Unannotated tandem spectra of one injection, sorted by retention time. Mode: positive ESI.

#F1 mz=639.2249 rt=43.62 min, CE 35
| m/z | rel. int. |
|---|---|
| 211.0856 | 999 |
| 212.1611 | 88 |
| 230.9649 | 82 |
| 248.9691 | 58 |
| 301.2108 | 92 |
| 319.1229 | 416 |
| 320.2188 | 62 |
| 374.9233 | 45 |
| 393.0337 | 86 |
| 405.2278 | 113 |
| 411.0668 | 72 |
| 422.9771 | 168 |
| 441.0347 | 434 |
| 442.2231 | 43 |
| 458.0123 | 47 |
| 458.9920 | 444 |
| 459.9767 | 47 |
| 477.1725 | 75 |
| 621.3719 | 44 |

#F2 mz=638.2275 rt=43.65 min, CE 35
| m/z | rel. int. |
|---|---|
| 211.0485 | 999 |
| 271.1194 | 66 |
| 299.1013 | 117 |
| 301.1295 | 71 |
| 319.1824 | 372 |
| 374.8630 | 57 |
| 393.0005 | 87 |
| 405.1560 | 146 |
| 410.8306 | 65 |
| 423.2205 | 129 |
| 441.0556 | 356 |
| 457.8778 | 44 |
| 458.8841 | 374 |
| 476.0781 | 105 |
| 505.2903 | 84 |
| 572.8624 | 56 |
| 593.1882 | 45 |
| 619.3326 | 136 |

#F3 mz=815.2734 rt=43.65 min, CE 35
| m/z | rel. int. |
|---|---|
| 271.1315 | 601 |
| 272.1957 | 491 |
| 282.9342 | 490 |
| 299.0923 | 284 |
| 311.2171 | 287 |
| 404.1905 | 341 |
| 520.3035 | 721 |
| 521.1816 | 535 |
| 646.5417 | 349 |
| 652.1576 | 243 |
| 652.8815 | 240 |
| 655.8566 | 423 |
| 663.4328 | 887 |
| 664.3568 | 999 |
| 668.3492 | 410 |
| 709.8042 | 245 |
| 761.4638 | 280 |
| 783.2646 | 255 |
| 785.4120 | 330 |
| 796.4523 | 721 |
| 797.1570 | 854 |
| 797.9648 | 310 |

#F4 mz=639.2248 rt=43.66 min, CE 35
| m/z | rel. int. |
|---|---|
| 211.0871 | 999 |
| 212.1178 | 110 |
| 231.0013 | 58 |
| 301.2656 | 56 |
| 319.1507 | 282 |
| 320.1527 | 55 |
| 392.9393 | 106 |
| 405.2111 | 128 |
| 406.3458 | 40 |
| 411.0167 | 51 |
| 423.1751 | 129 |
| 440.9763 | 317 |
| 442.1328 | 61 |
| 458.0510 | 50 |
| 459.0817 | 368 |
| 460.2044 | 69 |
| 477.1084 | 50 |
| 621.4308 | 72 |

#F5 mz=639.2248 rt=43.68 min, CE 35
| m/z | rel. int. |
|---|---|
| 211.0508 | 999 |
| 223.1526 | 46 |
| 231.1009 | 52 |
| 248.9675 | 52 |
| 301.1411 | 70 |
| 319.0966 | 333 |
| 405.2009 | 161 |
| 411.0323 | 96 |
| 423.0065 | 136 |
| 440.9981 | 352 |
| 457.2410 | 48 |
| 458.9884 | 375 |
| 476.0574 | 45 |
| 620.4569 | 46 |
| 621.4586 | 64 |

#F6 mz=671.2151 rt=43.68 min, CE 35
| m/z | rel. int. |
|---|---|
| 230.1743 | 126 |
| 311.3233 | 142 |
| 323.1664 | 121 |
| 419.0580 | 73 |
| 454.3750 | 108 |
| 455.4371 | 73 |
| 462.5356 | 79 |
| 494.8741 | 185 |
| 495.5459 | 999 |
| 507.0512 | 89 |
| 509.3747 | 67 |
| 533.5069 | 150 |
| 534.3337 | 78 |
| 540.6965 | 109 |
| 543.1715 | 74 |
| 582.5591 | 69 |
| 597.1876 | 84 |
| 611.2051 | 167 |
| 634.3163 | 67 |
| 635.1197 | 93 |
| 652.4749 | 559 |
| 653.2535 | 226 |

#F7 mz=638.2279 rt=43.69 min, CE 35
| m/z | rel. int. |
|---|---|
| 193.1248 | 49 |
| 211.1017 | 999 |
| 271.1773 | 357 |
| 299.1324 | 174 |
| 300.2841 | 49 |
| 315.3712 | 44 |
| 319.1939 | 332 |
| 393.0170 | 70 |
| 405.3779 | 118 |
| 410.9833 | 85 |
| 423.2494 | 54 |
| 441.1483 | 348 |
| 458.8764 | 276 |
| 461.1475 | 55 |
| 475.3286 | 61 |
| 476.2233 | 68 |
| 505.2686 | 92 |
| 508.3502 | 44 |
| 566.4328 | 50 |
| 590.9890 | 51 |
| 619.4400 | 252 |
| 620.4598 | 115 |

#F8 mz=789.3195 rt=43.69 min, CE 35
| m/z | rel. int. |
|---|---|
| 250.0568 | 95 |
| 251.2121 | 729 |
| 413.3668 | 111 |
| 465.3132 | 43 |
| 593.3822 | 48 |
| 615.8075 | 45 |
| 717.6811 | 97 |
| 721.6248 | 42 |
| 738.3993 | 48 |
| 741.2270 | 111 |
| 744.5707 | 40 |
| 753.2744 | 447 |
| 757.6407 | 136 |
| 770.9526 | 999 |
| 771.5987 | 785 |

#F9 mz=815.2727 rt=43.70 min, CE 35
| m/z | rel. int. |
|---|---|
| 271.1979 | 177 |
| 401.3738 | 173 |
| 405.2513 | 304 |
| 451.0583 | 275 |
| 518.9999 | 370 |
| 520.3523 | 219 |
| 521.2485 | 446 |
| 537.5073 | 208 |
| 635.8204 | 266 |
| 636.6932 | 147 |
| 651.6160 | 204 |
| 653.5585 | 147 |
| 665.3868 | 295 |
| 681.5489 | 269 |
| 697.8651 | 266 |
| 727.5449 | 257 |
| 730.3575 | 322 |
| 739.7932 | 244 |
| 789.1616 | 229 |
| 796.6956 | 309 |
| 797.3155 | 999 |
| 797.9816 | 306 |

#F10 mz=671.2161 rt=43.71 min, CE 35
| m/z | rel. int. |
|---|---|
| 241.0122 | 66 |
| 311.2507 | 86 |
| 315.1971 | 126 |
| 323.2213 | 85 |
| 333.3374 | 387 |
| 343.6605 | 106 |
| 495.4403 | 999 |
| 509.2809 | 84 |
| 541.2899 | 71 |
| 544.4119 | 120 |
| 574.3508 | 174 |
| 595.5978 | 69 |
| 609.3445 | 66 |
| 617.2578 | 110 |
| 624.8469 | 84 |
| 627.2265 | 74 |
| 634.4501 | 104 |
| 636.4774 | 173 |
| 652.6905 | 264 |
| 653.5679 | 119 |
| 656.9147 | 170 |
| 661.5637 | 224 |

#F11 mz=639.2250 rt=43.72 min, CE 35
| m/z | rel. int. |
|---|---|
| 211.1201 | 999 |
| 212.1440 | 41 |
| 230.9898 | 43 |
| 249.0887 | 44 |
| 301.2075 | 72 |
| 319.1678 | 300 |
| 374.9719 | 58 |
| 393.0245 | 56 |
| 405.2662 | 104 |
| 411.0334 | 52 |
| 422.8969 | 94 |
| 440.5071 | 62 |
| 441.2155 | 202 |
| 458.0259 | 55 |
| 459.0850 | 282 |
| 476.2004 | 64 |
| 506.1763 | 44 |
| 620.7406 | 91 |
| 621.4622 | 98 |

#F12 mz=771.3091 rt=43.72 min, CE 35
| m/z | rel. int. |
|---|---|
| 251.2167 | 164 |
| 268.0998 | 55 |
| 480.3605 | 65 |
| 509.1062 | 65 |
| 590.7933 | 234 |
| 591.5848 | 155 |
| 595.1368 | 66 |
| 609.5463 | 311 |
| 610.2987 | 52 |
| 641.2719 | 116 |
| 647.5368 | 157 |
| 707.0833 | 72 |
| 709.3101 | 111 |
| 719.4918 | 126 |
| 723.5108 | 56 |
| 725.3146 | 133 |
| 727.5309 | 87 |
| 735.0956 | 92 |
| 738.3159 | 111 |
| 739.3321 | 317 |
| 752.2035 | 168 |
| 753.4227 | 999 |

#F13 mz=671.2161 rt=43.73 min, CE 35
| m/z | rel. int. |
|---|---|
| 237.0958 | 59 |
| 247.2283 | 76 |
| 311.2995 | 65 |
| 347.2377 | 50 |
| 361.3566 | 70 |
| 381.2053 | 58 |
| 395.2346 | 58 |
| 401.2384 | 56 |
| 423.4534 | 76 |
| 459.9611 | 62 |
| 475.2332 | 89 |
| 495.5345 | 999 |
| 514.3634 | 81 |
| 523.4047 | 56 |
| 567.1840 | 70 |
| 617.3994 | 103 |
| 625.4376 | 91 |
| 627.4217 | 66 |
| 628.5502 | 94 |
| 651.0285 | 132 |
| 653.4847 | 348 |
| 654.1705 | 194 |

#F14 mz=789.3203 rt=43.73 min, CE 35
| m/z | rel. int. |
|---|---|
| 250.0992 | 64 |
| 251.1480 | 864 |
| 341.1620 | 101 |
| 413.1026 | 136 |
| 503.2601 | 50 |
| 511.3046 | 60 |
| 591.4672 | 51 |
| 611.3088 | 41 |
| 627.3306 | 45 |
| 741.3981 | 114 |
| 753.3391 | 606 |
| 757.2851 | 106 |
| 759.4551 | 50 |
| 770.6267 | 315 |
| 771.4172 | 999 |

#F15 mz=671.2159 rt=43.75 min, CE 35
| m/z | rel. int. |
|---|---|
| 293.1547 | 59 |
| 315.2885 | 135 |
| 341.2106 | 101 |
| 346.1923 | 177 |
| 360.9728 | 106 |
| 402.0571 | 96 |
| 477.3805 | 92 |
| 495.5157 | 999 |
| 509.4347 | 78 |
| 530.4736 | 71 |
| 531.8640 | 108 |
| 539.1415 | 111 |
| 541.6006 | 108 |
| 573.5660 | 69 |
| 595.5712 | 95 |
| 626.5652 | 109 |
| 627.5178 | 74 |
| 632.2502 | 123 |
| 635.5709 | 62 |
| 643.3876 | 64 |
| 652.6357 | 312 |
| 653.3406 | 303 |

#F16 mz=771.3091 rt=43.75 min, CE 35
| m/z | rel. int. |
|---|---|
| 233.2887 | 80 |
| 251.0801 | 643 |
| 361.0689 | 82 |
| 393.1210 | 100 |
| 413.3501 | 81 |
| 559.4658 | 63 |
| 561.2327 | 79 |
| 575.6873 | 69 |
| 590.4924 | 88 |
| 591.3975 | 306 |
| 599.6652 | 79 |
| 609.6334 | 379 |
| 616.8173 | 87 |
| 710.2747 | 241 |
| 717.5804 | 125 |
| 721.8773 | 147 |
| 727.0987 | 100 |
| 735.4459 | 123 |
| 738.0903 | 74 |
| 752.6422 | 156 |
| 753.4527 | 999 |
| 760.7931 | 125 |

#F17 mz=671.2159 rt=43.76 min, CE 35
| m/z | rel. int. |
|---|---|
| 223.0857 | 69 |
| 315.1096 | 72 |
| 333.2388 | 239 |
| 334.2382 | 61 |
| 341.2354 | 69 |
| 351.0903 | 74 |
| 361.2889 | 112 |
| 446.3450 | 60 |
| 463.5367 | 64 |
| 495.4594 | 999 |
| 496.5507 | 51 |
| 541.4101 | 141 |
| 544.4288 | 48 |
| 558.5669 | 50 |
| 595.0396 | 73 |
| 596.2134 | 49 |
| 597.3333 | 124 |
| 627.1937 | 87 |
| 628.1843 | 119 |
| 635.1506 | 54 |
| 653.3602 | 205 |
| 654.6414 | 78 |

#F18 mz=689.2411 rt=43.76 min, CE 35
| m/z | rel. int. |
|---|---|
| 313.0245 | 416 |
| 325.2739 | 317 |
| 358.8417 | 518 |
| 361.1122 | 410 |
| 423.4318 | 298 |
| 437.3420 | 268 |
| 441.0716 | 257 |
| 513.4656 | 270 |
| 527.1636 | 411 |
| 535.4025 | 382 |
| 559.3873 | 818 |
| 567.5945 | 444 |
| 580.4899 | 302 |
| 590.2718 | 296 |
| 613.4949 | 270 |
| 621.6464 | 527 |
| 624.2350 | 289 |
| 625.2141 | 799 |
| 645.6313 | 311 |
| 670.4680 | 999 |
| 671.1003 | 730 |
| 671.7461 | 597 |

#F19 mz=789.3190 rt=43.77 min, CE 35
| m/z | rel. int. |
|---|---|
| 235.1611 | 46 |
| 251.0789 | 999 |
| 341.2056 | 49 |
| 511.4643 | 120 |
| 513.5216 | 78 |
| 573.5082 | 66 |
| 609.2098 | 45 |
| 628.3810 | 48 |
| 657.4308 | 66 |
| 663.3136 | 121 |
| 707.8510 | 51 |
| 712.4135 | 58 |
| 735.3130 | 55 |
| 741.1566 | 122 |
| 745.1253 | 112 |
| 745.7889 | 58 |
| 753.3994 | 543 |
| 757.5202 | 129 |
| 770.7249 | 282 |
| 771.4487 | 424 |
| 776.8968 | 116 |

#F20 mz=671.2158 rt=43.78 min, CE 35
| m/z | rel. int. |
|---|---|
| 247.2338 | 86 |
| 311.3122 | 67 |
| 331.2177 | 49 |
| 333.3333 | 152 |
| 341.1522 | 90 |
| 441.8315 | 55 |
| 495.3815 | 999 |
| 531.3176 | 52 |
| 541.3469 | 65 |
| 573.4197 | 45 |
| 625.8140 | 118 |
| 652.4646 | 211 |
| 653.4370 | 109 |
| 659.1055 | 44 |
| 661.7856 | 131 |

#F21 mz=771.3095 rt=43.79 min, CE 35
| m/z | rel. int. |
|---|---|
| 251.0510 | 281 |
| 325.2947 | 60 |
| 411.2109 | 61 |
| 413.2811 | 127 |
| 487.5201 | 46 |
| 544.4348 | 111 |
| 563.4178 | 91 |
| 591.3810 | 158 |
| 593.3406 | 55 |
| 609.6049 | 120 |
| 634.6082 | 62 |
| 674.9871 | 41 |
| 685.3313 | 52 |
| 709.5260 | 67 |
| 723.4420 | 131 |
| 735.5115 | 58 |
| 739.5172 | 310 |
| 753.2206 | 999 |
| 753.8878 | 57 |
| 760.2280 | 47 |

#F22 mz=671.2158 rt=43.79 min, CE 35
| m/z | rel. int. |
|---|---|
| 287.2524 | 70 |
| 333.3538 | 311 |
| 334.2173 | 134 |
| 347.1332 | 72 |
| 459.0660 | 85 |
| 475.5690 | 47 |
| 487.4049 | 61 |
| 495.4099 | 999 |
| 496.2802 | 281 |
| 496.9567 | 46 |
| 504.4988 | 52 |
| 509.6575 | 85 |
| 531.4007 | 153 |
| 539.2653 | 57 |
| 548.2164 | 69 |
| 585.5673 | 43 |
| 595.6837 | 60 |
| 606.2823 | 43 |
| 627.4637 | 61 |
| 653.4117 | 343 |
| 654.6054 | 58 |
| 663.0833 | 51 |

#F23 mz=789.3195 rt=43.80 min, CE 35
| m/z | rel. int. |
|---|---|
| 251.2042 | 621 |
| 341.1800 | 62 |
| 413.2905 | 189 |
| 541.6192 | 60 |
| 573.0208 | 87 |
| 609.2088 | 106 |
| 676.4245 | 92 |
| 736.0358 | 103 |
| 736.6631 | 80 |
| 745.6432 | 178 |
| 752.9749 | 210 |
| 753.6359 | 142 |
| 756.5635 | 65 |
| 757.5990 | 223 |
| 770.7137 | 154 |
| 771.3317 | 999 |

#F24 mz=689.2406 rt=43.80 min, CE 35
| m/z | rel. int. |
|---|---|
| 307.0527 | 166 |
| 313.1852 | 193 |
| 325.1877 | 218 |
| 327.0740 | 178 |
| 358.9026 | 281 |
| 387.3481 | 155 |
| 441.4289 | 145 |
| 503.2663 | 157 |
| 527.8361 | 209 |
| 558.8077 | 380 |
| 562.7627 | 142 |
| 577.2408 | 183 |
| 589.3205 | 269 |
| 622.5424 | 169 |
| 624.1328 | 246 |
| 625.0383 | 290 |
| 626.3567 | 340 |
| 627.5370 | 148 |
| 641.5639 | 268 |
| 643.1037 | 217 |
| 670.4709 | 999 |
| 671.5244 | 710 |

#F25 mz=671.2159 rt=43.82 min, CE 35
| m/z | rel. int. |
|---|---|
| 225.1516 | 93 |
| 248.2124 | 71 |
| 333.4080 | 312 |
| 342.3105 | 87 |
| 405.8242 | 62 |
| 441.1491 | 52 |
| 451.4109 | 58 |
| 465.8870 | 52 |
| 494.8076 | 217 |
| 495.4841 | 999 |
| 502.5381 | 51 |
| 508.2035 | 48 |
| 511.5939 | 46 |
| 523.5025 | 57 |
| 551.2226 | 136 |
| 557.0374 | 68 |
| 594.4998 | 72 |
| 609.0668 | 47 |
| 627.7270 | 82 |
| 653.1813 | 276 |
| 654.9976 | 61 |
| 662.0247 | 60 |

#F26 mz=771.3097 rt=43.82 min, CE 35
| m/z | rel. int. |
|---|---|
| 250.1170 | 43 |
| 251.1865 | 348 |
| 363.1214 | 42 |
| 517.0986 | 76 |
| 529.3951 | 42 |
| 561.3508 | 68 |
| 563.2306 | 67 |
| 565.1786 | 49 |
| 591.2371 | 262 |
| 609.4825 | 287 |
| 619.4969 | 53 |
| 647.5665 | 64 |
| 689.4684 | 73 |
| 721.4975 | 50 |
| 723.4089 | 123 |
| 726.5345 | 92 |
| 728.4053 | 71 |
| 733.7832 | 71 |
| 735.5925 | 146 |
| 738.9890 | 129 |
| 752.8758 | 400 |
| 753.5217 | 999 |

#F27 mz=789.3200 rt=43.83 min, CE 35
| m/z | rel. int. |
|---|---|
| 251.1319 | 684 |
| 341.3009 | 44 |
| 503.3785 | 44 |
| 567.6052 | 52 |
| 580.9495 | 41 |
| 610.5164 | 47 |
| 611.2422 | 72 |
| 626.2797 | 41 |
| 656.4955 | 122 |
| 659.1118 | 53 |
| 697.5845 | 93 |
| 705.7595 | 46 |
| 713.1946 | 89 |
| 732.7217 | 126 |
| 741.1689 | 199 |
| 753.2968 | 418 |
| 757.2680 | 100 |
| 758.2717 | 68 |
| 770.6612 | 215 |
| 771.3962 | 999 |
| 780.5062 | 64 |

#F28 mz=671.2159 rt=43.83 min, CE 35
| m/z | rel. int. |
|---|---|
| 279.1645 | 42 |
| 315.7191 | 47 |
| 333.2343 | 223 |
| 334.2235 | 71 |
| 340.2685 | 46 |
| 350.3041 | 49 |
| 395.4082 | 70 |
| 475.0667 | 81 |
| 495.4217 | 999 |
| 496.4601 | 214 |
| 509.7079 | 44 |
| 533.4407 | 48 |
| 541.4030 | 44 |
| 583.5345 | 51 |
| 611.5282 | 62 |
| 625.8841 | 78 |
| 627.3729 | 54 |
| 628.2728 | 61 |
| 636.0695 | 95 |
| 642.2833 | 48 |
| 653.3499 | 91 |
| 654.1186 | 112 |

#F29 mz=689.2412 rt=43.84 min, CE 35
| m/z | rel. int. |
|---|---|
| 313.2106 | 257 |
| 355.4120 | 152 |
| 379.0643 | 153 |
| 414.1874 | 169 |
| 432.3465 | 210 |
| 503.5729 | 150 |
| 504.9470 | 169 |
| 521.4993 | 187 |
| 526.4846 | 221 |
| 527.2043 | 157 |
| 545.1362 | 214 |
| 559.2957 | 200 |
| 569.5383 | 229 |
| 604.3668 | 237 |
| 624.9872 | 371 |
| 626.4109 | 879 |
| 627.3345 | 192 |
| 645.0849 | 470 |
| 652.6588 | 152 |
| 653.7769 | 467 |
| 670.2138 | 570 |
| 671.4468 | 999 |

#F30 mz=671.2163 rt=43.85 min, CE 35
| m/z | rel. int. |
|---|---|
| 227.8284 | 54 |
| 247.1107 | 54 |
| 315.2615 | 122 |
| 333.3599 | 276 |
| 335.1838 | 53 |
| 341.0201 | 64 |
| 495.3941 | 999 |
| 498.9094 | 49 |
| 502.8525 | 72 |
| 508.0376 | 87 |
| 522.7428 | 46 |
| 555.8097 | 107 |
| 572.3152 | 50 |
| 588.8019 | 51 |
| 605.2850 | 98 |
| 615.9969 | 67 |
| 623.6370 | 49 |
| 626.2460 | 63 |
| 627.8137 | 154 |
| 635.3480 | 87 |
| 652.3290 | 280 |
| 653.4314 | 517 |

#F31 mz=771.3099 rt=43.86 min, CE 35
| m/z | rel. int. |
|---|---|
| 233.2171 | 123 |
| 251.1114 | 425 |
| 410.4783 | 55 |
| 413.1232 | 66 |
| 555.2674 | 53 |
| 557.3362 | 59 |
| 561.5191 | 103 |
| 573.5195 | 109 |
| 575.4615 | 68 |
| 591.4619 | 161 |
| 608.3694 | 69 |
| 609.2495 | 152 |
| 615.5655 | 74 |
| 638.3239 | 59 |
| 641.3750 | 57 |
| 723.2654 | 158 |
| 726.5955 | 80 |
| 735.6107 | 111 |
| 736.3851 | 69 |
| 739.5546 | 144 |
| 752.0601 | 129 |
| 753.4305 | 999 |

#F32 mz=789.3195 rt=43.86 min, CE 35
| m/z | rel. int. |
|---|---|
| 251.2254 | 762 |
| 282.9865 | 80 |
| 325.3846 | 130 |
| 413.1597 | 111 |
| 417.4575 | 62 |
| 565.5078 | 89 |
| 591.3447 | 168 |
| 596.4225 | 64 |
| 627.1887 | 92 |
| 635.0316 | 69 |
| 641.8229 | 67 |
| 653.5214 | 62 |
| 687.2333 | 64 |
| 711.4351 | 71 |
| 723.4965 | 88 |
| 741.3574 | 228 |
| 744.8881 | 81 |
| 753.1733 | 535 |
| 757.5294 | 213 |
| 760.4013 | 203 |
| 771.0195 | 999 |
| 771.6561 | 698 |

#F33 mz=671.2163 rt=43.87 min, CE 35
| m/z | rel. int. |
|---|---|
| 237.0391 | 50 |
| 268.2288 | 66 |
| 293.3372 | 81 |
| 304.9949 | 65 |
| 333.3776 | 361 |
| 334.2975 | 51 |
| 346.2671 | 88 |
| 395.3839 | 96 |
| 495.4512 | 999 |
| 496.5397 | 258 |
| 501.3864 | 107 |
| 531.4519 | 61 |
| 533.5446 | 65 |
| 540.4729 | 50 |
| 556.4846 | 51 |
| 581.4877 | 53 |
| 583.6323 | 54 |
| 600.0027 | 89 |
| 644.0372 | 57 |
| 653.3525 | 116 |
| 654.4625 | 185 |
| 655.5244 | 65 |

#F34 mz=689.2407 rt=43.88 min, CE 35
| m/z | rel. int. |
|---|---|
| 277.1553 | 137 |
| 385.3876 | 96 |
| 413.1608 | 97 |
| 419.0315 | 139 |
| 420.7219 | 116 |
| 471.1541 | 122 |
| 479.4297 | 207 |
| 493.5772 | 100 |
| 526.2421 | 160 |
| 566.8343 | 270 |
| 569.6660 | 119 |
| 580.7875 | 115 |
| 596.0217 | 123 |
| 617.4165 | 177 |
| 626.5444 | 207 |
| 627.3766 | 178 |
| 644.8065 | 158 |
| 650.9871 | 103 |
| 653.3190 | 132 |
| 664.5585 | 321 |
| 670.5259 | 976 |
| 671.4262 | 999 |

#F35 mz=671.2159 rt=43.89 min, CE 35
| m/z | rel. int. |
|---|---|
| 247.0908 | 76 |
| 277.3131 | 61 |
| 284.7602 | 62 |
| 313.0868 | 60 |
| 371.0935 | 57 |
| 425.4315 | 84 |
| 446.2662 | 92 |
| 463.0350 | 65 |
| 475.4317 | 190 |
| 491.3644 | 164 |
| 495.4337 | 999 |
| 509.2533 | 183 |
| 515.2568 | 72 |
| 516.4376 | 63 |
| 517.2958 | 62 |
| 531.0867 | 102 |
| 541.4577 | 89 |
| 551.3752 | 83 |
| 572.1714 | 149 |
| 635.3481 | 205 |
| 652.6082 | 431 |
| 653.5345 | 266 |

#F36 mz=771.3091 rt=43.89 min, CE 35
| m/z | rel. int. |
|---|---|
| 251.3093 | 380 |
| 367.3277 | 53 |
| 413.3286 | 66 |
| 467.1439 | 116 |
| 495.1582 | 75 |
| 561.2051 | 63 |
| 575.8649 | 48 |
| 576.6395 | 54 |
| 591.6286 | 189 |
| 609.3879 | 267 |
| 648.7021 | 50 |
| 682.5380 | 53 |
| 687.4179 | 47 |
| 695.5455 | 72 |
| 705.5576 | 81 |
| 706.5195 | 60 |
| 723.0606 | 71 |
| 725.1561 | 49 |
| 739.5075 | 231 |
| 740.2132 | 56 |
| 752.3859 | 135 |
| 753.4059 | 999 |

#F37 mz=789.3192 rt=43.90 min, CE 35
| m/z | rel. int. |
|---|---|
| 251.2555 | 772 |
| 263.2535 | 65 |
| 325.2783 | 137 |
| 363.1952 | 56 |
| 413.2624 | 73 |
| 425.3627 | 85 |
| 469.3628 | 53 |
| 543.1969 | 56 |
| 593.5399 | 61 |
| 623.2112 | 94 |
| 627.5226 | 119 |
| 657.0202 | 100 |
| 665.2730 | 140 |
| 683.1262 | 94 |
| 741.5357 | 273 |
| 745.4486 | 125 |
| 753.4147 | 883 |
| 757.5079 | 392 |
| 758.3870 | 91 |
| 770.9285 | 682 |
| 771.5601 | 999 |
| 780.2227 | 66 |

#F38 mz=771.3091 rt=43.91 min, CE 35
| m/z | rel. int. |
|---|---|
| 251.1320 | 462 |
| 252.0981 | 131 |
| 413.3785 | 128 |
| 414.4170 | 232 |
| 579.4450 | 119 |
| 608.4091 | 159 |
| 609.4913 | 203 |
| 648.6633 | 184 |
| 652.1587 | 294 |
| 668.8091 | 173 |
| 673.8814 | 127 |
| 697.8963 | 157 |
| 718.4307 | 147 |
| 723.5308 | 224 |
| 728.1246 | 303 |
| 732.0483 | 143 |
| 735.6447 | 206 |
| 740.0067 | 208 |
| 749.2377 | 252 |
| 753.4058 | 999 |
| 754.3494 | 665 |
| 759.1644 | 259 |

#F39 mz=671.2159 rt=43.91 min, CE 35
| m/z | rel. int. |
|---|---|
| 335.3407 | 157 |
| 361.3556 | 265 |
| 386.9842 | 148 |
| 402.7132 | 134 |
| 455.3192 | 207 |
| 475.1171 | 377 |
| 495.4617 | 999 |
| 496.5247 | 441 |
| 511.0466 | 223 |
| 531.4243 | 258 |
| 541.3906 | 122 |
| 556.5650 | 183 |
| 569.2104 | 155 |
| 581.4885 | 134 |
| 589.4399 | 127 |
| 599.9126 | 184 |
| 609.6366 | 298 |
| 622.7636 | 238 |
| 627.4899 | 158 |
| 649.4085 | 229 |
| 653.5073 | 716 |
| 654.1705 | 396 |

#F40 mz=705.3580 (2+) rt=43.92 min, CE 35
| m/z | rel. int. |
|---|---|
| 345.1060 | 118 |
| 375.4432 | 47 |
| 599.3887 | 62 |
| 653.2773 | 155 |
| 657.9324 | 201 |
| 658.6957 | 459 |
| 667.3290 | 999 |
| 668.0601 | 188 |
| 695.9081 | 94 |
| 696.7822 | 58 |
| 811.5428 | 71 |
| 828.7163 | 78 |
| 829.5262 | 169 |
| 950.6497 | 72 |
| 951.6894 | 125 |
| 958.6245 | 78 |
| 959.5965 | 235 |
| 1065.7800 | 68 |
| 1088.8337 | 147 |
| 1089.7380 | 290 |
| 1090.7441 | 63 |
| 1219.7300 | 105 |

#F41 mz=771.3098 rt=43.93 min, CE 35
| m/z | rel. int. |
|---|---|
| 251.2127 | 798 |
| 301.1129 | 155 |
| 393.2658 | 143 |
| 395.1564 | 136 |
| 413.4097 | 272 |
| 477.1224 | 158 |
| 481.1437 | 156 |
| 509.2882 | 187 |
| 591.2589 | 154 |
| 608.4926 | 230 |
| 609.4757 | 324 |
| 638.7596 | 233 |
| 653.1641 | 128 |
| 696.7305 | 535 |
| 706.8759 | 192 |
| 721.4705 | 289 |
| 723.0681 | 178 |
| 728.5628 | 141 |
| 733.5626 | 308 |
| 738.4113 | 595 |
| 739.5322 | 315 |
| 753.3702 | 999 |

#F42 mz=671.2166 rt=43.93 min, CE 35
| m/z | rel. int. |
|---|---|
| 247.1599 | 124 |
| 307.3194 | 187 |
| 475.3992 | 729 |
| 495.4785 | 999 |
| 543.1760 | 138 |
| 559.3750 | 154 |
| 583.7507 | 230 |
| 589.8377 | 129 |
| 590.4471 | 136 |
| 603.9359 | 146 |
| 607.3763 | 267 |
| 613.5389 | 263 |
| 618.3577 | 168 |
| 625.1813 | 284 |
| 627.3312 | 186 |
| 632.9595 | 397 |
| 635.3539 | 165 |
| 645.3381 | 462 |
| 653.2795 | 609 |
| 655.9863 | 194 |
| 656.6285 | 134 |
| 659.6442 | 161 |

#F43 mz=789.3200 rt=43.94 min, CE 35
| m/z | rel. int. |
|---|---|
| 251.1483 | 492 |
| 365.1216 | 44 |
| 413.0889 | 80 |
| 425.3447 | 62 |
| 461.6808 | 65 |
| 507.4897 | 46 |
| 509.0501 | 44 |
| 511.2343 | 55 |
| 517.8767 | 52 |
| 613.6326 | 110 |
| 627.1454 | 86 |
| 634.5790 | 45 |
| 649.7617 | 42 |
| 665.0203 | 53 |
| 685.6002 | 50 |
| 735.6094 | 83 |
| 741.4813 | 69 |
| 745.4996 | 109 |
| 753.3188 | 248 |
| 757.5067 | 62 |
| 759.7910 | 53 |
| 771.2910 | 999 |

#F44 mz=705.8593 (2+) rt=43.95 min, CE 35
| m/z | rel. int. |
|---|---|
| 345.1633 | 115 |
| 599.4487 | 87 |
| 610.6141 | 72 |
| 653.3246 | 106 |
| 653.9283 | 83 |
| 658.3901 | 651 |
| 659.0768 | 374 |
| 667.4096 | 999 |
| 668.1691 | 446 |
| 695.8972 | 72 |
| 696.6720 | 150 |
| 811.5820 | 124 |
| 829.5130 | 213 |
| 830.5630 | 123 |
| 951.7014 | 253 |
| 952.7206 | 92 |
| 959.6131 | 327 |
| 960.6725 | 81 |
| 1065.6963 | 93 |
| 1088.8320 | 136 |
| 1089.7096 | 347 |
| 1090.6643 | 165 |

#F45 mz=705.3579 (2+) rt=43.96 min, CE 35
| m/z | rel. int. |
|---|---|
| 345.1737 | 79 |
| 599.4518 | 87 |
| 653.3425 | 129 |
| 658.3695 | 611 |
| 659.0867 | 121 |
| 667.3713 | 999 |
| 668.1531 | 157 |
| 696.3311 | 77 |
| 811.5860 | 87 |
| 828.5051 | 83 |
| 829.5754 | 197 |
| 950.9005 | 85 |
| 951.7329 | 158 |
| 952.6103 | 60 |
| 958.5286 | 72 |
| 959.5811 | 237 |
| 960.6509 | 75 |
| 1065.7605 | 74 |
| 1088.8562 | 156 |
| 1089.6924 | 268 |
| 1090.8728 | 66 |
| 1219.7543 | 82 |

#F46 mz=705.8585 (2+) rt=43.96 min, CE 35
| m/z | rel. int. |
|---|---|
| 243.1933 | 63 |
| 345.2029 | 85 |
| 459.2368 | 66 |
| 653.4000 | 146 |
| 654.0616 | 66 |
| 658.3564 | 578 |
| 659.2274 | 260 |
| 667.4136 | 999 |
| 668.1703 | 406 |
| 696.5224 | 122 |
| 811.6324 | 71 |
| 829.5729 | 155 |
| 830.6170 | 68 |
| 951.6424 | 178 |
| 952.7446 | 68 |
| 959.5847 | 240 |
| 960.6686 | 98 |
| 1065.8214 | 83 |
| 1088.5701 | 103 |
| 1089.6588 | 291 |
| 1090.7793 | 133 |
| 1219.8292 | 67 |

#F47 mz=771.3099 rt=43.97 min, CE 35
| m/z | rel. int. |
|---|---|
| 251.1872 | 592 |
| 495.2717 | 118 |
| 561.3419 | 83 |
| 585.2440 | 77 |
| 591.5082 | 159 |
| 609.9321 | 154 |
| 639.2033 | 130 |
| 643.9788 | 76 |
| 653.5356 | 74 |
| 656.5925 | 94 |
| 668.4431 | 273 |
| 681.3311 | 110 |
| 683.6650 | 104 |
| 689.5679 | 103 |
| 692.2321 | 146 |
| 693.6540 | 189 |
| 696.3994 | 382 |
| 697.5821 | 87 |
| 713.6592 | 126 |
| 735.3270 | 75 |
| 753.3768 | 999 |
| 761.4653 | 165 |

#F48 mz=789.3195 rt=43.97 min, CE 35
| m/z | rel. int. |
|---|---|
| 251.0977 | 972 |
| 263.1621 | 71 |
| 327.3168 | 92 |
| 359.2751 | 68 |
| 413.5052 | 96 |
| 509.3600 | 63 |
| 511.2773 | 167 |
| 525.5880 | 91 |
| 556.2491 | 74 |
| 609.5627 | 99 |
| 634.2740 | 146 |
| 653.1956 | 122 |
| 709.9359 | 111 |
| 717.2353 | 76 |
| 729.4223 | 132 |
| 730.1933 | 117 |
| 739.5808 | 171 |
| 741.0931 | 65 |
| 745.5012 | 194 |
| 753.0745 | 478 |
| 759.5457 | 113 |
| 771.0789 | 999 |

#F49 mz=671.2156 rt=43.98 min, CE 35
| m/z | rel. int. |
|---|---|
| 387.2008 | 125 |
| 453.7133 | 176 |
| 475.3009 | 294 |
| 495.4545 | 565 |
| 521.5295 | 122 |
| 529.5109 | 84 |
| 530.8644 | 88 |
| 531.5498 | 224 |
| 540.4664 | 182 |
| 549.5150 | 120 |
| 566.3876 | 166 |
| 581.0000 | 141 |
| 586.1559 | 89 |
| 596.4845 | 268 |
| 601.3391 | 105 |
| 609.4600 | 145 |
| 611.3394 | 141 |
| 625.2003 | 141 |
| 627.5399 | 151 |
| 635.2130 | 107 |
| 652.2687 | 343 |
| 653.4285 | 999 |

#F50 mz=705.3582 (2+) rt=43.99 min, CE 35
| m/z | rel. int. |
|---|---|
| 345.2077 | 84 |
| 599.4052 | 57 |
| 652.8376 | 47 |
| 653.6092 | 141 |
| 658.3309 | 559 |
| 659.0379 | 125 |
| 667.3578 | 999 |
| 668.1055 | 207 |
| 696.5345 | 115 |
| 811.5974 | 69 |
| 829.5137 | 154 |
| 950.5844 | 70 |
| 951.6386 | 203 |
| 952.6669 | 57 |
| 958.8276 | 72 |
| 959.6298 | 179 |
| 960.6489 | 74 |
| 1065.7878 | 51 |
| 1088.5676 | 137 |
| 1089.6461 | 275 |
| 1090.6287 | 69 |
| 1219.8148 | 69 |

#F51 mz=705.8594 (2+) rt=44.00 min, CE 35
| m/z | rel. int. |
|---|---|
| 345.1349 | 97 |
| 653.3445 | 138 |
| 654.1036 | 67 |
| 658.3905 | 653 |
| 659.1077 | 207 |
| 667.3802 | 999 |
| 668.1369 | 310 |
| 695.8168 | 84 |
| 696.6878 | 132 |
| 811.5901 | 83 |
| 829.4979 | 189 |
| 950.6522 | 68 |
| 951.6187 | 179 |
| 952.6436 | 77 |
| 958.5428 | 84 |
| 959.5911 | 268 |
| 960.6319 | 126 |
| 1065.7744 | 89 |
| 1088.8407 | 181 |
| 1089.7336 | 274 |
| 1090.6884 | 134 |
| 1219.7852 | 98 |

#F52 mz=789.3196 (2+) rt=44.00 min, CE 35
| m/z | rel. int. |
|---|---|
| 233.3062 | 86 |
| 251.1466 | 494 |
| 413.1765 | 83 |
| 421.1268 | 58 |
| 467.3826 | 66 |
| 511.2233 | 174 |
| 539.3976 | 76 |
| 583.4974 | 75 |
| 609.2574 | 59 |
| 627.4447 | 61 |
| 639.2289 | 64 |
| 659.2287 | 116 |
| 671.8234 | 85 |
| 727.4739 | 147 |
| 745.4021 | 52 |
| 752.7766 | 66 |
| 753.4335 | 209 |
| 757.5869 | 55 |
| 758.1917 | 81 |
| 770.4377 | 120 |
| 771.3098 | 999 |
| 887.7459 | 72 |

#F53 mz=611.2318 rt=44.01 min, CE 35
| m/z | rel. int. |
|---|---|
| 252.2835 | 156 |
| 317.0794 | 166 |
| 333.0820 | 304 |
| 434.4327 | 117 |
| 449.2585 | 190 |
| 463.1348 | 173 |
| 465.0690 | 116 |
| 467.1878 | 119 |
| 477.1516 | 151 |
| 480.2018 | 352 |
| 481.2614 | 243 |
| 495.1677 | 105 |
| 521.0953 | 181 |
| 537.1054 | 144 |
| 539.2779 | 372 |
| 566.3882 | 113 |
| 567.2339 | 134 |
| 580.3571 | 999 |
| 581.4706 | 197 |
| 592.3192 | 342 |
| 593.3002 | 903 |
| 601.5005 | 104 |

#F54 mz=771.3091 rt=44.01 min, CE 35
| m/z | rel. int. |
|---|---|
| 524.4550 | 226 |
| 536.8406 | 191 |
| 541.6497 | 210 |
| 587.4767 | 174 |
| 599.3859 | 531 |
| 601.5294 | 356 |
| 650.2411 | 153 |
| 658.7567 | 999 |
| 667.3984 | 269 |
| 668.2344 | 241 |
| 675.1362 | 189 |
| 683.5093 | 197 |
| 693.3218 | 196 |
| 694.3570 | 246 |
| 696.9643 | 380 |
| 714.9727 | 242 |
| 729.9971 | 424 |
| 735.9576 | 267 |
| 747.5688 | 171 |
| 753.5494 | 355 |
| 758.2159 | 142 |
| 761.6029 | 666 |

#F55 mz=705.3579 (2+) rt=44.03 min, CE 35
| m/z | rel. int. |
|---|---|
| 243.1858 | 79 |
| 345.1685 | 89 |
| 652.9951 | 79 |
| 653.7184 | 92 |
| 658.0164 | 357 |
| 658.7424 | 550 |
| 666.9184 | 459 |
| 667.6973 | 999 |
| 695.7635 | 90 |
| 696.6002 | 121 |
| 811.5833 | 79 |
| 828.5530 | 84 |
| 829.5164 | 168 |
| 950.8694 | 88 |
| 951.6978 | 171 |
| 958.6468 | 131 |
| 959.6638 | 268 |
| 1065.7418 | 111 |
| 1088.8281 | 153 |
| 1089.6771 | 278 |
| 1090.6625 | 93 |
| 1219.8448 | 118 |

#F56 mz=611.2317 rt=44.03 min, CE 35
| m/z | rel. int. |
|---|---|
| 251.0906 | 142 |
| 271.2687 | 136 |
| 286.9433 | 198 |
| 317.2133 | 179 |
| 333.0026 | 572 |
| 357.1964 | 190 |
| 449.3462 | 147 |
| 453.2523 | 284 |
| 463.2394 | 421 |
| 464.1586 | 270 |
| 479.0717 | 200 |
| 480.1558 | 554 |
| 481.2216 | 348 |
| 523.3019 | 189 |
| 536.9051 | 166 |
| 539.1693 | 848 |
| 579.7413 | 273 |
| 580.3654 | 773 |
| 581.3613 | 648 |
| 592.1966 | 729 |
| 593.2293 | 999 |
| 601.6095 | 473 |

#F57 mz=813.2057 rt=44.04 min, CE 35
| m/z | rel. int. |
|---|---|
| 271.1318 | 599 |
| 403.2177 | 80 |
| 519.2124 | 999 |
| 645.4257 | 47 |
| 647.2485 | 96 |
| 651.3069 | 811 |
| 663.3190 | 150 |
| 681.2360 | 54 |
| 767.0956 | 93 |
| 777.2310 | 70 |
| 795.3845 | 211 |

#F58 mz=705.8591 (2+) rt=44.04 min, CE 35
| m/z | rel. int. |
|---|---|
| 243.1360 | 77 |
| 345.1973 | 90 |
| 599.3766 | 72 |
| 653.3458 | 144 |
| 658.4174 | 519 |
| 659.1120 | 199 |
| 667.3758 | 999 |
| 668.1752 | 387 |
| 695.8252 | 79 |
| 696.4728 | 100 |
| 828.7297 | 88 |
| 829.6219 | 163 |
| 950.8081 | 73 |
| 951.6840 | 143 |
| 958.5764 | 90 |
| 959.6870 | 169 |
| 960.6342 | 83 |
| 1065.6969 | 74 |
| 1088.6626 | 108 |
| 1089.6788 | 352 |
| 1090.7389 | 108 |
| 1219.7679 | 78 |

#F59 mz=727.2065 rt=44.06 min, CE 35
| m/z | rel. int. |
|---|---|
| 271.1682 | 999 |
| 272.0779 | 276 |
| 419.3108 | 67 |
| 433.0717 | 295 |
| 435.0473 | 67 |
| 550.4923 | 251 |
| 551.4904 | 89 |
| 565.4348 | 406 |
| 593.0227 | 106 |
| 594.4785 | 153 |
| 595.4007 | 413 |
| 597.0237 | 167 |
| 621.5805 | 145 |
| 627.1785 | 108 |
| 634.6068 | 67 |
| 653.5827 | 70 |
| 655.3851 | 106 |
| 663.1345 | 78 |
| 681.8386 | 73 |
| 683.0525 | 290 |
| 690.3193 | 192 |
| 691.4913 | 75 |

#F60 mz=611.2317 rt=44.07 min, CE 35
| m/z | rel. int. |
|---|---|
| 286.9760 | 180 |
| 333.1155 | 472 |
| 344.7263 | 296 |
| 431.0987 | 230 |
| 444.1005 | 223 |
| 448.9128 | 184 |
| 450.0335 | 145 |
| 462.3600 | 158 |
| 464.2391 | 177 |
| 479.5694 | 323 |
| 480.3384 | 243 |
| 481.1486 | 438 |
| 538.1939 | 148 |
| 539.1837 | 412 |
| 565.3148 | 303 |
| 566.3207 | 145 |
| 573.5599 | 139 |
| 574.9293 | 167 |
| 579.9551 | 999 |
| 581.2106 | 812 |
| 592.4062 | 665 |
| 593.2570 | 870 |

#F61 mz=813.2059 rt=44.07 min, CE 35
| m/z | rel. int. |
|---|---|
| 271.1814 | 520 |
| 403.3494 | 60 |
| 433.0905 | 64 |
| 519.2632 | 999 |
| 647.2811 | 121 |
| 651.2630 | 710 |
| 663.3267 | 97 |
| 681.4212 | 60 |
| 767.2385 | 52 |
| 795.3524 | 107 |

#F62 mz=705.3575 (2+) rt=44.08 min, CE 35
| m/z | rel. int. |
|---|---|
| 243.0369 | 71 |
| 345.1661 | 95 |
| 599.4272 | 83 |
| 653.4471 | 100 |
| 658.3574 | 539 |
| 659.2037 | 131 |
| 667.3519 | 999 |
| 668.0899 | 253 |
| 695.9211 | 96 |
| 696.5907 | 83 |
| 811.5879 | 80 |
| 828.4850 | 72 |
| 829.5311 | 158 |
| 950.7476 | 72 |
| 951.6526 | 149 |
| 958.8433 | 146 |
| 959.7329 | 181 |
| 960.6494 | 89 |
| 1088.7241 | 121 |
| 1089.6941 | 325 |
| 1090.8115 | 90 |
| 1219.5231 | 69 |

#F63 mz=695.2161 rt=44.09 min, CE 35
| m/z | rel. int. |
|---|---|
| 205.1498 | 76 |
| 213.1118 | 89 |
| 231.1521 | 134 |
| 235.0546 | 95 |
| 247.1035 | 309 |
| 271.2213 | 142 |
| 273.0490 | 178 |
| 289.1580 | 228 |
| 303.2859 | 138 |
| 339.0819 | 208 |
| 356.9822 | 194 |
| 375.2338 | 108 |
| 393.1951 | 176 |
| 425.0652 | 214 |
| 443.0974 | 406 |
| 461.1006 | 999 |
| 462.2811 | 95 |
| 479.0829 | 486 |
| 496.9128 | 71 |
| 605.3775 | 69 |
| 645.3951 | 118 |
| 677.4878 | 162 |

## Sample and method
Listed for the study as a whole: Petroselinum crispum, blank sample
Mass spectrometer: LTQ-FT (Thermo Fisher Scientific)
This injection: cultivar: Paramount; tissue: root; treatment: cultivation shelf grown, 15N labeled; organism: Petroselinum crispum
Study: LC-MS analysis of parsley
